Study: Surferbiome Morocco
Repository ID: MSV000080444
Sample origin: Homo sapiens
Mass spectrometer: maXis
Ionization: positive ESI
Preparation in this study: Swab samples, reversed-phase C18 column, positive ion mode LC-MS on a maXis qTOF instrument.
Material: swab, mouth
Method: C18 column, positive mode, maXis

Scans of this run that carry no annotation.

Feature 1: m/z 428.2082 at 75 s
{"msms": [[76.934, 188], [96.085, 232], [105.954, 255], [114.093, 1000], [115.095, 194], [149.062, 293], [150.064, 220], [159.101, 183], [165.118, 191], [197.059, 174], [225.113, 238], [226.115, 180], [247.116, 200], [251.019, 180], [269.098, 325], [285.179, 188], [390.053, 203], [426.170, 209]]}

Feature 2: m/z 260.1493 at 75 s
{"msms": [[97.069, 564], [98.026, 504], [125.099, 564], [141.093, 957], [143.107, 667], [149.099, 521], [151.149, 607], [153.094, 539], [162.111, 487], [171.083, 607], [179.110, 496], [187.044, 487], [191.182, 897], [197.095, 487], [207.132, 530], [225.149, 1000], [227.139, 513], [242.155, 496]]}

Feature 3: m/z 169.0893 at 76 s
{"msms": [[109.068, 289], [111.047, 510], [113.061, 375], [123.086, 610], [124.075, 351], [125.063, 414], [133.071, 370], [134.043, 380], [141.060, 375], [141.133, 346], [145.047, 409], [147.028, 327], [151.077, 495], [152.111, 308], [153.020, 351], [153.094, 317], [158.055, 361], [169.087, 1000]]}

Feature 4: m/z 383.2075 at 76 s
{"msms": [[107.088, 202], [112.076, 168], [130.073, 188], [183.102, 693], [189.031, 207], [211.102, 205], [217.108, 176], [220.085, 170], [221.080, 324], [223.099, 1000], [224.060, 176], [225.114, 472], [251.129, 239], [253.149, 182], [255.117, 230], [289.060, 216], [304.135, 213], [354.102, 173]]}

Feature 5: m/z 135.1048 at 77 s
{"msms": [[89.064, 528], [91.042, 137], [91.063, 137], [94.040, 142], [97.105, 152], [115.114, 152], [117.091, 135], [118.099, 249], [135.104, 1000]]}

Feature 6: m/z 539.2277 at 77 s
{"msms": [[137.068, 86], [199.062, 86], [200.909, 94], [201.089, 66], [217.044, 71], [223.100, 198], [225.115, 128], [233.091, 113], [248.133, 76], [254.048, 108], [317.171, 76], [327.984, 73], [333.171, 72], [337.108, 1000], [338.110, 326], [340.111, 87], [354.195, 75], [387.161, 84]]}

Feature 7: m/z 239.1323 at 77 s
{"msms": [[86.065, 454], [89.063, 471], [97.064, 471], [101.108, 529], [105.040, 1000], [108.045, 454], [114.096, 538], [116.846, 496], [117.095, 403], [151.113, 496], [160.997, 513], [162.084, 664], [163.079, 798], [164.082, 487], [170.169, 521], [220.103, 445], [223.056, 395], [239.135, 739]]}

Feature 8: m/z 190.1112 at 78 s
{"msms": [[97.107, 242], [105.974, 263], [109.064, 233], [111.045, 233], [125.986, 225], [137.070, 275], [138.980, 237], [139.041, 271], [143.112, 246], [155.112, 309], [156.082, 275], [162.111, 259], [163.031, 267], [171.104, 225], [172.062, 407], [173.083, 1000], [173.117, 229], [181.119, 301]]}

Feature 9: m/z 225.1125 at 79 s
{"msms": [[113.061, 331], [114.093, 560], [121.104, 331], [125.024, 343], [127.115, 343], [131.056, 422], [135.097, 440], [143.107, 337], [148.040, 398], [171.044, 331], [179.104, 361], [199.065, 705], [200.974, 404], [207.058, 325], [207.095, 331], [209.079, 681], [213.062, 361], [225.112, 1000]]}

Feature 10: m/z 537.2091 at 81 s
{"msms": [[221.068, 71], [221.104, 75], [222.119, 117], [224.075, 72], [225.112, 252], [243.043, 71], [254.108, 70], [270.071, 65], [295.089, 79], [297.141, 71], [315.120, 83], [337.107, 1000], [338.111, 134], [365.140, 175], [366.155, 79], [371.149, 77], [501.093, 69], [517.214, 120]]}

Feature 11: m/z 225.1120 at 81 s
{"msms": [[74.929, 260], [95.088, 282], [105.036, 413], [109.101, 296], [112.099, 269], [137.100, 260], [149.062, 292], [159.071, 341], [162.035, 332], [164.086, 359], [166.127, 265], [172.106, 314], [191.108, 273], [209.160, 309], [215.106, 292], [217.125, 301], [218.158, 265], [225.111, 1000]]}

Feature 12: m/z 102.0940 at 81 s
{"msms": [[79.021, 380], [82.025, 202], [84.960, 112], [85.026, 192], [88.026, 488], [90.904, 73], [97.079, 98], [100.041, 209], [102.093, 1000]]}

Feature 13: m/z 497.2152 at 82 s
{"msms": [[163.041, 55], [181.071, 117], [183.109, 41], [223.091, 48], [262.111, 42], [283.155, 42], [292.092, 43], [301.040, 42], [317.121, 40], [336.068, 45], [337.109, 1000], [337.159, 44], [338.111, 197], [339.110, 66], [341.174, 46], [409.031, 45], [434.096, 41], [473.186, 41]]}

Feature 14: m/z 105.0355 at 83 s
{"msms": [[88.966, 245], [105.036, 1000]]}

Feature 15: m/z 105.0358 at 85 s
{"msms": [[78.102, 197], [87.971, 24], [91.031, 197], [105.037, 1000]]}

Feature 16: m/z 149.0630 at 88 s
{"msms": [[80.995, 22], [87.045, 26], [88.999, 23], [92.107, 14], [99.030, 28], [100.974, 8], [105.036, 216], [105.057, 21], [106.041, 30], [113.061, 23], [122.108, 22], [125.055, 8], [130.012, 19], [132.901, 9], [135.930, 21], [143.004, 29], [149.063, 1000]]}

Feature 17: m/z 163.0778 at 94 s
{"msms": [[97.998, 155], [99.083, 280], [105.037, 360], [106.037, 125], [107.049, 228], [109.067, 140], [111.074, 125], [119.056, 140], [121.993, 144], [131.040, 149], [131.047, 147], [139.081, 142], [144.002, 153], [145.107, 134], [151.056, 168], [154.986, 131], [161.065, 138], [163.079, 1000]]}

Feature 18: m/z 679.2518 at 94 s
{"msms": [[149.061, 39], [150.066, 43], [163.082, 41], [218.140, 50], [261.130, 43], [330.046, 43], [334.674, 41], [337.106, 540], [338.112, 46], [339.111, 79], [365.138, 1000], [365.199, 51], [366.141, 258], [366.192, 42], [369.183, 44], [419.103, 42], [567.180, 44], [581.533, 43]]}

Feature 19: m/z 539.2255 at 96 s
{"msms": [[136.085, 62], [185.085, 46], [218.143, 49], [223.096, 52], [225.113, 151], [226.116, 80], [247.241, 60], [259.076, 47], [286.163, 55], [288.174, 50], [303.095, 50], [311.173, 49], [337.106, 1000], [338.112, 232], [339.077, 52], [339.107, 55], [365.136, 141], [452.112, 49]]}

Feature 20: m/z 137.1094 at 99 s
{"msms": [[91.056, 350], [95.051, 194], [97.986, 44], [109.068, 316], [109.105, 218], [110.071, 422], [119.049, 209], [127.048, 311], [137.110, 1000]]}

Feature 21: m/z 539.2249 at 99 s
{"msms": [[139.125, 47], [149.067, 63], [155.030, 48], [192.007, 49], [219.142, 52], [225.113, 221], [226.118, 97], [227.093, 53], [239.052, 48], [247.041, 52], [292.996, 61], [337.107, 1000], [337.182, 48], [338.108, 460], [383.691, 58], [387.145, 49], [443.163, 48], [533.148, 48]]}

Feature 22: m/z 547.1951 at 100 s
{"msms": [[113.096, 58], [128.074, 63], [181.084, 58], [185.089, 56], [228.071, 63], [233.080, 127], [234.139, 54], [335.172, 62], [337.109, 1000], [338.110, 240], [339.109, 97], [345.140, 75], [375.146, 55], [383.088, 54], [383.213, 68], [385.110, 57], [428.083, 57], [513.167, 64]]}

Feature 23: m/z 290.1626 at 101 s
{"msms": [[93.071, 383], [97.069, 532], [98.065, 428], [129.102, 403], [130.050, 461], [132.106, 487], [136.930, 416], [139.043, 403], [171.101, 383], [176.058, 1000], [209.053, 403], [239.132, 416], [245.158, 396], [247.107, 422], [256.170, 520], [272.195, 409], [273.124, 435], [273.196, 428]]}

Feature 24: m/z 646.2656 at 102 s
{"msms": [[149.062, 1000], [150.066, 206], [156.010, 102], [179.006, 98], [185.091, 122], [249.048, 100], [269.098, 100], [273.068, 128], [279.010, 98], [302.172, 126], [315.125, 442], [316.131, 351], [332.151, 172], [337.103, 451], [369.118, 121], [383.176, 122], [428.750, 115], [534.118, 130]]}

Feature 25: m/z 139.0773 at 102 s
{"msms": [[79.057, 442], [83.058, 196], [93.073, 406], [95.054, 391], [96.089, 319], [98.957, 239], [98.986, 326], [108.088, 464], [109.066, 449], [110.083, 167], [111.020, 333], [111.049, 420], [111.087, 457], [112.086, 464], [113.060, 427], [113.096, 355], [121.036, 565], [139.078, 1000]]}

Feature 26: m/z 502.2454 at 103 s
{"msms": [[115.114, 188], [138.054, 69], [142.124, 119], [143.128, 105], [149.072, 67], [162.035, 63], [172.136, 94], [187.057, 66], [188.097, 85], [188.130, 1000], [189.137, 90], [191.089, 65], [225.987, 69], [297.123, 74], [299.126, 65], [300.168, 64], [315.040, 64], [358.100, 78]]}

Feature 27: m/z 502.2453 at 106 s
{"msms": [[99.082, 56], [115.114, 108], [142.125, 133], [149.062, 63], [163.090, 58], [174.020, 57], [175.787, 52], [181.088, 65], [188.132, 1000], [189.135, 88], [190.145, 63], [198.111, 56], [296.121, 56], [345.118, 56], [353.077, 53], [373.127, 65], [409.168, 60], [424.250, 55]]}

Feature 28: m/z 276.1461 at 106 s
{"msms": [[101.064, 376], [116.036, 591], [132.037, 409], [132.067, 532], [133.039, 371], [162.041, 1000], [163.041, 393], [178.079, 371], [191.036, 376], [191.086, 634], [223.143, 365], [233.130, 500], [241.147, 425], [249.038, 398], [255.082, 387], [257.105, 365], [258.175, 532], [276.149, 887]]}

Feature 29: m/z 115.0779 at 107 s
{"msms": [[75.030, 158], [92.912, 61], [97.068, 216], [97.103, 78], [98.075, 61], [99.974, 113], [102.989, 123], [111.998, 65], [115.078, 1000]]}

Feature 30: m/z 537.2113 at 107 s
{"msms": [[139.046, 36], [149.061, 45], [165.093, 44], [167.075, 67], [168.067, 34], [188.131, 114], [190.147, 42], [194.145, 40], [199.064, 36], [207.103, 36], [225.111, 104], [246.142, 35], [253.108, 56], [280.123, 36], [285.115, 49], [337.108, 1000], [338.111, 169], [339.110, 38]]}

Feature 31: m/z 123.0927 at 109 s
{"msms": [[79.022, 138], [79.057, 117], [81.075, 167], [88.027, 119], [91.033, 215], [95.090, 162], [102.035, 175], [105.072, 164], [106.076, 40], [111.047, 345], [123.095, 1000]]}

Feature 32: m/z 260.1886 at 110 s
{"msms": [[95.052, 845], [107.088, 534], [115.075, 586], [120.071, 543], [123.049, 543], [127.075, 552], [127.111, 569], [131.084, 603], [143.110, 974], [143.173, 595], [181.097, 586], [195.074, 578], [202.128, 561], [212.126, 561], [224.141, 569], [242.136, 1000], [249.111, 543], [260.188, 716]]}

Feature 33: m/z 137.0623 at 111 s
{"msms": [[91.055, 128], [93.069, 128], [122.040, 189], [137.061, 1000]]}

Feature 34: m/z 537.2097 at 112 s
{"msms": [[149.063, 38], [183.957, 37], [184.910, 37], [185.082, 50], [188.132, 89], [189.133, 64], [216.157, 36], [223.098, 57], [225.113, 117], [226.115, 62], [279.119, 37], [283.119, 38], [337.109, 1000], [338.113, 186], [359.154, 38], [365.140, 40], [389.209, 41], [403.651, 42]]}

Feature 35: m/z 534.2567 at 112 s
{"msms": [[139.863, 89], [149.063, 394], [150.067, 88], [153.099, 85], [165.090, 97], [181.065, 88], [183.102, 154], [188.131, 615], [189.132, 141], [216.157, 89], [220.150, 104], [267.125, 109], [285.129, 91], [315.124, 176], [337.107, 1000], [338.113, 135], [365.131, 106], [442.749, 108]]}

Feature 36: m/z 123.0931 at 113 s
{"msms": [[83.116, 31], [93.077, 102], [95.051, 35], [100.033, 107], [102.037, 146], [107.086, 109], [123.094, 1000]]}

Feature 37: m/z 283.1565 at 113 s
{"msms": [[89.060, 281], [102.080, 290], [118.086, 303], [124.991, 298], [139.118, 294], [149.067, 263], [161.068, 390], [162.996, 312], [163.044, 320], [165.089, 303], [169.099, 272], [179.062, 272], [187.071, 320], [225.094, 518], [247.247, 320], [265.316, 268], [266.181, 316], [283.157, 1000]]}

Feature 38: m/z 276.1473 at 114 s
{"msms": [[107.111, 228], [116.038, 753], [117.073, 214], [118.091, 214], [128.078, 214], [135.087, 205], [139.053, 194], [162.044, 413], [163.049, 211], [167.074, 326], [191.090, 244], [202.080, 222], [217.093, 197], [233.136, 334], [241.152, 289], [258.180, 256], [259.126, 199], [276.146, 1000]]}

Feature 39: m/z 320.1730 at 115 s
{"msms": [[99.081, 581], [118.087, 510], [158.049, 719], [171.054, 348], [171.104, 729], [173.934, 357], [186.045, 657], [188.134, 571], [204.056, 571], [206.068, 514], [213.099, 352], [258.167, 395], [266.143, 490], [284.154, 1000], [302.162, 690], [303.170, 443], [318.154, 762], [320.177, 843]]}

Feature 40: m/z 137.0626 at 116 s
{"msms": [[88.025, 186], [91.061, 156], [94.044, 215], [95.084, 222], [98.988, 163], [108.088, 195], [110.100, 234], [120.034, 192], [122.038, 593], [122.836, 91], [131.989, 176], [137.062, 1000]]}

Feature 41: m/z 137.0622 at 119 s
{"msms": [[77.090, 112], [94.043, 73], [118.067, 108], [120.086, 31], [122.038, 109], [137.063, 1000]]}

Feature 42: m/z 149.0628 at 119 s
{"msms": [[84.962, 20], [88.020, 18], [99.093, 21], [100.087, 25], [105.036, 236], [106.038, 18], [109.026, 24], [112.982, 21], [112.997, 21], [113.065, 25], [114.041, 21], [117.094, 38], [127.037, 25], [131.071, 21], [131.118, 23], [137.016, 22], [137.121, 21], [149.062, 1000]]}

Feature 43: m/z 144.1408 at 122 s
{"msms": [[83.049, 102], [84.960, 178], [97.028, 183], [97.106, 200], [99.084, 94], [100.888, 73], [107.087, 197], [109.105, 92], [110.119, 102], [115.079, 107], [116.082, 76], [122.029, 100], [125.098, 181], [126.128, 89], [127.079, 149], [137.035, 108], [144.140, 1000]]}

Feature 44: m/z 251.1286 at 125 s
{"msms": [[105.039, 53], [141.060, 48], [158.075, 49], [160.992, 59], [163.119, 60], [187.014, 52], [189.095, 67], [203.067, 50], [207.036, 50], [209.117, 51], [210.144, 48], [217.112, 70], [229.072, 62], [230.072, 67], [232.048, 54], [232.127, 49], [232.172, 50], [251.128, 1000]]}

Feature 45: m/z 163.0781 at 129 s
{"msms": [[84.962, 160], [98.061, 170], [103.054, 116], [104.084, 236], [105.008, 97], [105.037, 465], [105.108, 101], [109.076, 157], [113.027, 204], [124.991, 76], [126.131, 138], [131.036, 189], [131.055, 204], [146.114, 135], [147.084, 145], [147.117, 173], [149.053, 233], [163.079, 1000]]}

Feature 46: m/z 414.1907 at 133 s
{"msms": [[87.060, 204], [104.110, 355], [104.132, 226], [145.057, 196], [149.064, 257], [184.075, 807], [187.100, 360], [213.120, 277], [223.089, 232], [227.099, 204], [227.128, 221], [241.145, 262], [279.157, 243], [280.047, 209], [284.113, 193], [331.113, 201], [351.198, 198], [414.189, 1000]]}

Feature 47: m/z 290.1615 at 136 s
{"msms": [[99.087, 147], [120.082, 147], [125.101, 243], [129.054, 160], [130.052, 355], [176.056, 292], [183.109, 182], [191.113, 186], [204.091, 147], [226.064, 167], [256.092, 164], [256.149, 285], [267.096, 145], [271.176, 145], [273.128, 162], [273.155, 184], [288.167, 197], [290.164, 1000]]}

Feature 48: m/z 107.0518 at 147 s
{"msms": [[81.047, 46], [91.055, 69], [91.110, 63], [97.099, 52], [98.975, 46], [107.052, 1000]]}

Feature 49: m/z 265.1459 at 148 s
{"msms": [[75.061, 108], [84.085, 115], [111.046, 157], [149.095, 211], [159.118, 125], [165.091, 151], [175.079, 120], [185.132, 186], [188.051, 119], [189.128, 119], [203.138, 163], [217.123, 137], [226.058, 105], [231.128, 186], [244.098, 114], [247.140, 220], [249.151, 183], [265.148, 1000]]}

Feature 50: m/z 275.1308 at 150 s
{"msms": [[97.030, 769], [149.101, 525], [174.078, 819], [185.100, 907], [186.109, 750], [197.117, 556], [211.115, 825], [216.105, 675], [217.120, 519], [223.136, 538], [228.161, 538], [230.177, 581], [233.085, 1000], [239.106, 575], [239.129, 613], [239.158, 631], [241.145, 750], [259.159, 775]]}

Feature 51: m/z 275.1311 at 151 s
{"msms": [[83.055, 511], [128.073, 511], [139.080, 650], [143.110, 701], [145.080, 511], [159.105, 599], [167.107, 752], [185.097, 672], [193.061, 956], [205.124, 752], [207.144, 547], [214.177, 496], [233.084, 752], [239.115, 1000], [241.142, 934], [245.102, 562], [259.162, 847], [265.200, 620]]}

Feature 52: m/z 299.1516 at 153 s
{"msms": [[149.061, 574], [150.066, 319], [177.094, 267], [187.078, 282], [187.110, 1000], [188.078, 356], [191.107, 531], [203.073, 420], [203.110, 384], [205.129, 423], [206.069, 261], [209.122, 258], [229.168, 279], [245.125, 840], [263.084, 282], [280.184, 328], [283.156, 408], [297.177, 451]]}

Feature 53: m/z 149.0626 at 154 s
{"msms": [[74.915, 28], [93.073, 54], [94.079, 32], [94.879, 11], [105.036, 101], [105.114, 15], [106.035, 69], [107.050, 49], [109.993, 30], [116.058, 59], [121.071, 23], [124.992, 51], [138.140, 16], [140.074, 26], [143.004, 29], [149.062, 1000]]}

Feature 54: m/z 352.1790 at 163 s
{"msms": [[107.051, 457], [146.064, 196], [165.057, 181], [175.044, 107], [180.104, 116], [192.067, 1000], [193.067, 158], [202.107, 111], [210.078, 118], [215.156, 136], [231.056, 125], [238.074, 604], [239.081, 351], [273.105, 109], [335.186, 209], [336.193, 118], [350.198, 184], [352.178, 811]]}

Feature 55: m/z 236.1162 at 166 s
{"msms": [[96.089, 62], [122.075, 60], [125.047, 66], [125.098, 101], [126.053, 71], [131.093, 67], [156.139, 66], [159.068, 1000], [160.072, 160], [173.125, 62], [187.068, 84], [189.102, 94], [207.098, 120], [219.105, 218], [221.116, 61], [226.142, 62], [234.002, 79], [236.117, 91]]}

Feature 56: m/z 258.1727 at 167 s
{"msms": [[95.047, 270], [143.108, 241], [167.108, 396], [178.161, 267], [183.102, 642], [207.106, 559], [213.121, 259], [221.127, 273], [223.131, 267], [225.117, 326], [225.151, 535], [235.998, 259], [239.131, 323], [239.163, 286], [240.162, 583], [241.173, 230], [243.130, 580], [258.174, 1000]]}

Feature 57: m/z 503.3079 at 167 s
{"msms": [[89.060, 226], [121.066, 229], [133.089, 574], [145.900, 235], [168.101, 223], [172.148, 292], [177.113, 1000], [193.101, 216], [235.031, 216], [279.102, 229], [283.152, 777], [291.118, 285], [319.163, 235], [336.214, 238], [353.229, 385], [453.145, 216], [501.307, 351], [503.303, 940]]}

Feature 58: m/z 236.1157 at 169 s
{"msms": [[94.063, 45], [98.085, 45], [140.110, 47], [156.007, 45], [159.068, 1000], [160.068, 98], [173.122, 67], [177.027, 43], [177.125, 45], [181.126, 45], [191.116, 51], [194.971, 47], [201.111, 81], [202.099, 61], [212.163, 44], [218.146, 45], [220.136, 71], [236.113, 165]]}

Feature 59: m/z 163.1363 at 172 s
{"msms": [[75.942, 67], [83.090, 237], [89.062, 579], [90.067, 84], [93.069, 63], [101.099, 619], [102.102, 117], [105.036, 149], [107.073, 1000], [123.085, 63], [127.043, 65], [127.075, 122], [131.052, 168], [142.067, 66], [151.072, 129], [160.075, 63], [161.078, 62], [163.136, 556]]}

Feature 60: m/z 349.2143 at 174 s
{"msms": [[132.082, 128], [170.121, 1000], [171.125, 167], [177.055, 176], [181.048, 191], [185.124, 198], [192.071, 191], [209.157, 139], [238.073, 168], [265.166, 122], [295.209, 128], [303.129, 140], [329.187, 139], [330.213, 123], [331.136, 140], [332.187, 142], [333.205, 153], [349.211, 316]]}
